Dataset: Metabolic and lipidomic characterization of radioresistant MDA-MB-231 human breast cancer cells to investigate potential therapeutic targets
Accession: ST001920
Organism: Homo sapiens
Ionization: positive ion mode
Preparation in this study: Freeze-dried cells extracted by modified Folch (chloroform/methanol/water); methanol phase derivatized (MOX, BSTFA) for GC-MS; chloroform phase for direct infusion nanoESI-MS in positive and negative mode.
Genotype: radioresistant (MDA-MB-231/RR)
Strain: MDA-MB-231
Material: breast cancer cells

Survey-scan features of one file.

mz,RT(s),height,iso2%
596.3,88,1.8e4,-
532.1,88,3.4e4,-
814.6,88,2.7e4,-
766.4,88,2.5e4,-
764.0,88,1.8e4,-
718.4,89,2.5e4,-
896.7,89,2.0e4,-
782.8,89,3.2e4,-
785.5,89,2.7e4,-
768.4,89,3.0e4,-
833.8,89,2.6e4,-
630.8,89,2.4e4,-
744.3,89,2.2e4,-
685.0,89,2.1e4,-
584.7,89,1.9e4,-
686.1,89,1.9e4,-
639.7,89,1.8e4,-
762.5,89,3.4e4,-
759.2,89,3.2e4,-
585.1,89,2.6e4,-
577.7,89,2.2e4,-
1042.0,89,2.1e4,-
806.6,89,2.1e4,-
642.9,89,2.0e4,-
823.3,89,2.0e4,-
617.0,89,1.9e4,-
748.6,89,1.9e4,-
811.5,89,1.9e4,-
1043.6,89,1.9e4,-
611.1,89,3.6e4,-
563.4,89,3.4e4,-
609.0,89,3.2e4,-
720.0,89,3.0e4,-
1014.4,89,2.9e4,-
790.0,89,2.6e4,-
591.8,89,2.5e4,-
747.4,89,2.5e4,-
1040.3,89,2.3e4,-
735.5,89,2.1e4,-
1032.8,89,1.9e4,-
775.1,89,3.0e4,-
508.6,89,2.8e4,-
615.9,89,2.0e4,-
825.3,89,1.9e4,-
591.5,89,1.8e4,-
834.2,89,1.8e4,-
760.0,89,3.4e4,-
734.1,89,2.6e4,-
606.5,89,2.2e4,-
1015.9,89,2.2e4,-
504.6,89,2.2e4,-
622.4,89,1.9e4,-
641.0,89,1.9e4,-
647.3,89,1.8e4,-
824.4,89,1.8e4,-
877.6,89,1.8e4,-
1035.6,89,3.4e4,-
610.2,89,2.8e4,-
831.9,89,2.4e4,-
797.7,89,2.0e4,-
849.2,89,2.0e4,-
1038.5,89,1.8e4,-
733.5,90,2.9e4,-
783.6,90,2.6e4,-
537.1,90,2.0e4,-
1071.7,90,1.9e4,-
778.2,90,1.9e4,-
784.0,90,1.9e4,-
1039.2,90,2.0e4,-
594.1,90,2.7e4,-
782.8,90,2.2e4,-
580.0,90,2.1e4,-
1168.2,90,2.0e4,-
944.1,90,1.9e4,-
834.9,90,1.9e4,-
575.8,90,1.9e4,-
815.8,90,2.5e4,-
703.5,90,2.4e4,-
797.9,90,2.3e4,-
706.6,90,2.1e4,-
986.8,90,1.9e4,-
721.5,90,2.6e4,-
1036.5,90,2.6e4,-
795.5,90,2.6e4,-
1085.9,90,2.0e4,-
724.4,90,1.8e4,-
750.4,90,1.9e4,-
629.1,90,1.8e4,-
820.6,90,2.5e4,-
809.2,90,2.5e4,-
806.6,90,2.1e4,-
1043.2,90,1.9e4,-
817.9,91,2.9e4,-
593.6,91,2.2e4,-
792.3,91,2.0e4,-
944.1,91,1.8e4,-
774.6,91,3.2e4,-
832.3,91,2.7e4,-
833.8,91,2.4e4,-
685.3,91,2.1e4,-
768.6,91,2.9e4,-
799.2,91,2.6e4,-
624.9,91,2.6e4,-
896.1,91,2.0e4,-
504.6,91,1.9e4,-
1008.5,91,1.8e4,-
821.1,91,2.9e4,-
895.7,91,2.8e4,-
614.9,91,2.7e4,-
623.2,91,2.4e4,-
730.4,91,2.1e4,-
719.5,91,2.0e4,-
564.5,91,2.0e4,-
792.4,91,2.0e4,-
754.6,91,1.9e4,-
1014.9,91,1.9e4,-
752.4,91,1.9e4,-
764.3,91,1.8e4,-
609.9,91,2.9e4,-
508.6,91,2.9e4,-
626.8,91,2.1e4,-
730.5,91,1.9e4,-
836.2,91,1.8e4,-
608.6,91,3.2e4,-
746.7,91,3.0e4,-
1009.7,91,3.0e4,-
1034.4,91,2.7e4,-
794.5,91,2.2e4,-
1026.3,91,2.1e4,-
687.0,91,2.1e4,-
809.4,91,1.9e4,-
818.2,91,3.3e4,-
718.5,91,2.9e4,-
703.5,91,2.7e4,-
825.0,91,2.4e4,-
896.8,91,1.9e4,-
1168.4,91,1.9e4,-
790.4,91,2.9e4,-
774.7,91,2.7e4,-
834.5,91,2.2e4,-
591.1,91,2.2e4,-
757.8,91,1.9e4,-
1038.8,91,1.9e4,-
772.8,91,1.9e4,-
677.0,91,1.9e4,-
784.9,92,3.5e4,-
808.5,92,2.8e4,-
810.7,92,2.6e4,-
748.4,92,2.4e4,-
823.4,92,2.4e4,-
1042.8,92,2.2e4,-
796.8,92,2.2e4,-
798.1,92,1.9e4,-
632.8,92,1.9e4,-
768.4,92,3.0e4,-
720.0,92,2.7e4,-
795.6,92,2.5e4,-
758.0,92,2.0e4,-
595.1,92,3.5e4,-
821.2,92,2.6e4,-
810.5,92,2.5e4,-
833.0,92,2.4e4,-
1036.0,92,2.4e4,-
792.6,92,2.3e4,-
585.4,92,2.3e4,-
817.1,92,3.2e4,-
532.0,92,3.1e4,-
586.2,92,1.9e4,-
613.5,92,1.9e4,-
766.3,92,2.5e4,-
824.8,92,2.5e4,-
842.2,92,2.3e4,-
606.7,92,2.2e4,-
734.4,92,3.0e4,-
1036.6,92,2.7e4,-
812.0,92,2.5e4,-
706.5,92,2.2e4,-
830.5,92,2.0e4,-
806.3,92,2.0e4,-
639.1,92,1.9e4,-
641.2,92,1.9e4,-
609.7,92,3.1e4,-
1036.5,92,2.9e4,-
624.2,92,2.2e4,-
776.3,92,2.2e4,-
807.3,92,2.1e4,-
784.1,92,1.9e4,-
706.5,92,2.7e4,-
585.1,92,2.5e4,-
684.1,92,2.1e4,-
522.2,92,1.8e4,-
508.8,93,3.1e4,-
782.6,93,3.0e4,-
612.8,93,2.8e4,-
562.8,93,2.5e4,-
1035.1,93,2.4e4,-
564.3,93,2.3e4,-
769.4,93,2.2e4,-
828.5,93,2.1e4,-
640.6,93,1.9e4,-
817.2,93,3.4e4,-
718.6,93,3.0e4,-
744.5,93,2.7e4,-
531.8,93,2.7e4,-
812.4,93,2.5e4,-
627.2,93,2.1e4,-
1054.0,93,2.1e4,-
986.1,93,2.0e4,-
814.3,93,2.0e4,-
824.8,93,2.0e4,-
808.5,93,3.1e4,-
626.9,93,2.6e4,-
797.6,93,2.6e4,-
773.3,93,2.3e4,-
806.3,93,2.0e4,-
590.8,93,2.0e4,-
826.6,93,1.8e4,-
578.7,93,3.2e4,-
576.7,93,2.5e4,-
1034.6,93,2.2e4,-
614.2,93,2.2e4,-
522.2,93,2.0e4,-
806.7,93,1.9e4,-
822.9,93,3.1e4,-
577.5,93,2.3e4,-
747.5,93,2.2e4,-
752.4,93,2.2e4,-
1027.8,93,2.0e4,-
835.2,93,1.8e4,-
773.0,93,1.8e4,-
594.6,93,3.2e4,-
817.5,93,2.6e4,-
814.7,93,2.4e4,-
811.0,93,2.2e4,-
704.5,93,2.1e4,-
822.3,93,2.0e4,-
596.1,93,1.8e4,-
789.6,93,3.4e4,-
720.7,93,2.7e4,-
796.0,93,2.1e4,-
840.7,93,2.0e4,-
579.8,93,2.0e4,-
792.5,93,2.0e4,-
798.7,93,2.8e4,-
616.6,93,2.2e4,-
752.3,93,2.0e4,-
826.1,93,1.8e4,-
1042.3,93,1.8e4,-
592.3,94,2.8e4,-
832.7,94,2.4e4,-
704.4,94,2.2e4,-
775.9,94,2.0e4,-
782.1,94,1.9e4,-
1009.7,94,3.2e4,-
777.2,94,2.4e4,-
625.8,94,2.3e4,-
815.2,94,3.3e4,-
1169.3,94,2.3e4,-
810.4,94,2.2e4,-
834.0,94,3.2e4,-
576.5,94,2.9e4,-
504.6,94,2.5e4,-
811.6,94,2.1e4,-
626.5,94,1.8e4,-
820.1,94,3.3e4,-
820.7,94,2.8e4,-
733.8,94,2.7e4,-
686.0,94,2.2e4,-
615.0,94,2.2e4,-
772.5,94,2.0e4,-
780.8,94,2.0e4,-
1014.0,94,3.2e4,-
775.2,94,2.5e4,-
766.4,94,2.2e4,-
753.5,94,2.1e4,-
747.1,94,1.9e4,-
1043.3,94,1.9e4,-
778.5,94,1.9e4,-
985.5,94,3.5e4,-
762.6,94,3.4e4,-
590.8,94,2.9e4,-
895.5,94,2.7e4,-
671.5,94,2.1e4,-
795.1,94,2.1e4,-
763.3,94,2.0e4,-
1033.8,94,1.9e4,-
959.7,94,1.9e4,-
799.4,94,2.7e4,-
744.4,94,2.3e4,-
823.2,94,2.2e4,-
777.4,94,1.9e4,-
759.0,95,2.8e4,-
748.4,95,2.5e4,-
814.4,95,2.3e4,-
596.9,95,2.0e4,-
591.8,95,1.9e4,-
685.1,95,1.9e4,-
920.7,95,1.8e4,-
782.9,95,3.3e4,-
784.4,95,3.5e4,-
532.4,95,3.1e4,-
805.3,95,2.7e4,-
508.8,95,2.6e4,-
833.4,95,2.0e4,-
480.6,95,1.9e4,-
718.9,95,1.9e4,-
794.6,95,1.8e4,-
817.9,95,2.5e4,-
896.8,95,1.9e4,-
592.7,95,2.7e4,-
684.0,95,2.3e4,-
533.1,95,2.0e4,-
537.1,95,1.9e4,-
757.7,95,1.9e4,-
1015.2,95,1.8e4,-
687.6,95,1.8e4,-
1035.1,95,2.3e4,-
812.5,95,2.2e4,-
756.5,95,2.1e4,-
815.0,95,3.5e4,-
522.7,95,2.9e4,-
772.5,95,2.5e4,-
1044.9,95,2.4e4,-
1039.4,95,2.3e4,-
1055.8,95,2.2e4,-
703.4,95,2.3e4,-
730.5,95,2.2e4,-
1057.4,95,2.1e4,-
720.6,96,3.5e4,-
585.4,96,2.4e4,-
776.4,96,2.2e4,-
798.3,96,2.2e4,-
1035.1,96,2.2e4,-
641.8,96,2.1e4,-
608.2,96,2.0e4,-
812.7,96,2.0e4,-
608.7,96,3.3e4,-
1010.0,96,3.1e4,-
625.2,96,2.7e4,-
783.6,96,2.5e4,-
790.7,96,2.8e4,-
595.3,96,2.8e4,-
810.5,96,2.7e4,-
1042.6,96,2.2e4,-
640.9,96,2.0e4,-
577.0,96,3.6e4,-
721.5,96,2.4e4,-
612.9,96,2.4e4,-
639.3,96,2.0e4,-
806.5,96,2.4e4,-
811.4,96,2.3e4,-
825.3,96,2.0e4,-
1039.7,96,1.9e4,-
733.2,96,1.9e4,-
733.4,96,3.4e4,-
1037.4,96,3.0e4,-
1008.7,96,2.7e4,-
986.4,96,2.2e4,-
590.8,96,2.2e4,-
985.0,96,1.9e4,-
504.7,96,1.8e4,-
720.0,96,2.9e4,-
798.1,96,2.3e4,-
580.9,96,2.1e4,-
640.2,96,1.9e4,-
684.2,96,1.9e4,-
718.8,96,1.8e4,-
895.8,96,2.9e4,-
623.0,96,2.3e4,-
641.0,96,2.2e4,-
707.4,96,1.9e4,-
814.9,97,3.1e4,-
508.6,97,2.6e4,-
772.6,97,2.6e4,-
614.0,97,2.1e4,-
1037.1,97,2.0e4,-
833.7,97,1.8e4,-
782.5,97,3.2e4,-
805.0,97,3.2e4,-
768.5,97,2.9e4,-
585.2,97,2.5e4,-
608.1,97,2.3e4,-
624.1,97,2.0e4,-
719.5,97,1.9e4,-
830.8,97,2.3e4,-
796.3,97,2.2e4,-
616.8,97,2.0e4,-
606.7,97,1.8e4,-
1014.4,97,2.9e4,-
579.2,97,2.7e4,-
814.5,97,2.0e4,-
750.4,97,2.0e4,-
668.5,97,1.9e4,-
615.1,97,3.1e4,-
563.1,97,2.8e4,-
805.5,97,2.7e4,-
522.6,97,2.4e4,-
624.8,97,2.3e4,-
808.0,97,2.1e4,-
844.6,97,1.8e4,-
